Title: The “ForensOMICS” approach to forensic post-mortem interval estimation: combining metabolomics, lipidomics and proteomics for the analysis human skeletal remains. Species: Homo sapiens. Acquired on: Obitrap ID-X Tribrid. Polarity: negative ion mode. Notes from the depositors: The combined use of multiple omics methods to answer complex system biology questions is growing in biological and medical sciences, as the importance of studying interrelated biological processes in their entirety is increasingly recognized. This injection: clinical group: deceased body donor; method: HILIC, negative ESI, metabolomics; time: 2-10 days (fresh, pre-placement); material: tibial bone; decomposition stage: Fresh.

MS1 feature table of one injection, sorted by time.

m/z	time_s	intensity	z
455.188	97	9.4e4	-
497.199	97	7.7e4	-
828.388	97	7.6e4	-
922.462	97	7.2e4	-
501.360	98	2.2e5	-
421.297	98	2.2e5	1
553.222	98	2.1e5	-
583.228	98	1.9e5	1
526.207	98	1.8e5	-
521.386	98	1.5e5	-
539.206	98	1.1e5	-
415.232	98	1.0e5	-
604.221	98	1.0e5	-
823.395	98	9.0e4	-
437.178	98	8.9e4	-
612.261	98	8.5e4	-
638.275	98	8.2e4	-
381.189	98	8.0e4	-
624.258	98	7.8e4	-
709.353	98	7.7e4	-
401.216	98	7.4e4	-
866.440	98	7.3e4	-
645.245	98	7.2e4	-
399.200	98	7.0e4	-
357.189	98	6.4e4	-
621.299	98	6.2e4	-
405.189	98	5.9e4	-
726.343	98	5.2e4	-
631.296	98	4.3e4	-
593.255	98	2.4e5	-
509.235	98	1.6e5	-
519.370	98	1.5e5	-
582.287	98	1.4e5	-
439.193	98	1.3e5	-
541.223	98	1.2e5	-
567.238	98	1.1e5	-
569.254	98	9.6e4	1
459.221	98	9.2e4	-
385.221	98	9.0e4	-
359.206	98	8.8e4	-
543.240	98	8.5e4	-
510.179	98	8.5e4	-
581.216	98	8.4e4	-
525.229	98	8.1e4	-
665.290	98	8.1e4	-
498.180	98	7.9e4	-
597.249	98	7.9e4	-
780.349	98	7.7e4	-
610.245	98	7.5e4	-
557.256	98	7.5e4	-
655.303	98	7.5e4	-
407.205	98	7.4e4	-
681.322	98	7.4e4	-
499.213	98	7.3e4	-
764.356	98	7.1e4	-
406.148	98	6.8e4	-
511.214	98	6.7e4	-
671.332	98	6.5e4	-
742.369	98	5.9e4	-
529.225	98	5.2e4	-
786.380	98	4.3e4	-
745.239	99	2.4e5	-
441.158	99	2.3e5	-
441.209	99	1.8e5	-
598.014	99	1.7e5	-
465.208	99	1.7e5	-
573.362	99	1.7e5	-
412.182	99	1.4e5	-
455.225	99	1.4e5	-
483.219	99	1.3e5	-
555.239	99	1.3e5	-
383.205	99	1.2e5	-
548.018	99	1.2e5	-
503.201	99	1.1e5	-
568.272	99	1.1e5	-
496.201	99	1.1e5	-
427.142	99	1.0e5	-
667.340	99	1.0e5	-
569.332	99	1.0e5	-
493.240	99	9.9e4	-
469.205	99	9.8e4	-
640.292	99	9.8e4	-
571.345	99	9.8e4	-
457.204	99	9.6e4	-
584.267	99	9.6e4	-
425.215	99	9.3e4	-
653.325	99	8.9e4	-
740.357	99	8.4e4	-
391.211	99	8.4e4	-
564.277	99	8.3e4	-
655.339	99	8.1e4	-
507.370	99	8.1e4	-
538.262	99	8.0e4	-
420.989	99	7.8e4	-
580.272	99	7.8e4	-
712.363	99	7.7e4	-
357.140	99	7.7e4	-
566.256	99	7.6e4	-
707.336	99	7.5e4	-
660.297	99	7.5e4	-
583.345	99	7.2e4	-
596.268	99	7.1e4	-
554.256	99	6.5e4	-
451.229	99	6.5e4	-
639.308	99	6.4e4	-
768.350	99	6.3e4	-
378.153	99	6.1e4	-
756.316	99	5.9e4	-
355.174	99	5.7e4	-
738.341	99	5.6e4	-
363.179	99	5.5e4	-
398.166	99	5.3e4	-
582.250	99	5.1e4	-
413.216	99	4.9e4	-
386.166	99	4.7e4	-
373.185	99	4.6e4	-
367.211	100	2.0e5	-
355.211	100	1.8e5	-
484.202	100	1.7e5	-
382.171	100	1.5e5	-
384.187	100	1.4e5	-
365.195	100	1.1e5	-
513.229	100	1.1e5	-
738.378	100	1.1e5	-
667.306	100	1.0e5	-
610.283	100	1.0e5	-
553.260	100	9.9e4	-
515.245	100	9.8e4	-
695.335	100	9.7e4	-
408.186	100	9.7e4	-
375.216	100	9.6e4	-
427.231	100	9.5e4	-
400.182	100	9.5e4	-
430.192	100	9.4e4	-
434.179	100	9.4e4	-
498.218	100	9.1e4	-
540.280	100	8.8e4	-
454.192	100	8.5e4	-
354.176	100	8.2e4	-
552.277	100	8.1e4	-
479.224	100	8.1e4	-
567.276	100	8.0e4	-
365.208	100	8.0e4	-
393.226	100	7.7e4	-
669.319	100	7.6e4	-
417.071	100	7.3e4	-
623.313	100	7.1e4	-
404.168	100	7.0e4	-
580.306	100	7.0e4	-
495.219	100	6.9e4	-
578.292	100	6.8e4	-
436.180	100	5.6e4	-
359.156	100	5.6e4	-
524.247	100	5.5e4	-
606.287	100	5.4e4	-
396.187	100	1.9e5	-
485.235	100	1.4e5	-
456.208	100	1.3e5	-
355.247	100	1.3e5	-
598.282	100	1.2e5	-
554.292	100	1.2e5	-
624.297	100	1.0e5	-
439.230	100	1.0e5	-
368.156	100	1.0e5	-
594.257	100	9.5e4	-
711.365	100	8.8e4	-
353.145	100	8.7e4	-
352.219	100	8.5e4	-
475.205	100	8.3e4	-
481.204	100	8.0e4	-
608.261	100	8.0e4	-
725.445	100	7.4e4	-
679.340	100	7.2e4	-
423.200	100	6.9e4	-
625.448	100	6.8e4	-
628.330	100	6.6e4	-
416.177	100	6.5e4	-
563.244	100	6.4e4	-
410.166	100	6.2e4	-
357.226	100	5.7e4	-
405.174	100	5.7e4	-
677.326	100	5.2e4	-
497.235	101	2.0e5	-
481.240	101	1.9e5	-
357.263	101	1.7e5	-
654.107	101	1.6e5	-
363.142	101	1.6e5	-
470.224	101	1.5e5	-
469.240	101	1.5e5	-
442.192	101	1.4e5	-
584.302	101	1.4e5	-
370.171	101	1.3e5	-
486.218	101	1.2e5	-
539.245	101	1.2e5	-
371.242	101	1.2e5	-
471.220	101	1.1e5	-
402.198	101	1.1e5	-
500.234	101	1.1e5	-
379.247	101	1.0e5	-
468.207	101	1.0e5	-
